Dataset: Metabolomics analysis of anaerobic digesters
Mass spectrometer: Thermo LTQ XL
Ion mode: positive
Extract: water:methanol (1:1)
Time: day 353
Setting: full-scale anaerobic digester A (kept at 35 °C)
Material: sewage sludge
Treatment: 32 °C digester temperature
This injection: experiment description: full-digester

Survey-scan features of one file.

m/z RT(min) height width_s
79.989 0.05 8.0e5 4
79.989 0.09 8.5e5 6
64.015 0.17 4.3e5 10
64.015 0.25 4.9e5 12
79.989 0.31 8.4e5 13
79.989 0.34 7.2e5 5
344.225 0.41 5.6e5 7
330.209 0.42 6.0e5 7
79.989 0.42 5.3e5 6
79.989 0.52 6.4e5 6
79.989 0.55 7.1e5 6
404.207 0.67 1.0e6 5
387.180 0.67 9.1e5 5
79.989 0.74 7.0e5 13
251.185 0.79 4.7e5 4
222.185 0.80 2.7e6 3
272.258 0.82 2.6e6 3
164.110 0.83 6.8e5 3
59.060 0.83 5.6e5 6
300.289 0.85 4.4e5 4
290.269 0.86 4.2e5 5
59.060 0.91 8.9e5 8
59.060 1.00 6.2e5 8
59.060 1.21 4.9e5 13
195.122 1.29 4.6e5 30
137.045 2.20 5.3e5 4
137.045 2.31 1.1e6 4
79.989 2.35 4.5e5 4
137.045 2.44 2.3e6 9
252.109 2.46 1.5e6 33
79.989 2.60 5.1e5 5
137.045 2.64 3.2e6 8
268.104 2.68 1.3e6 43
137.045 2.69 3.3e6 3
137.045 2.74 3.7e6 4
79.989 2.77 5.6e5 10
137.046 2.83 3.6e6 5
137.045 2.89 4.1e6 10
137.046 3.06 3.6e6 5
137.045 3.09 4.0e6 5
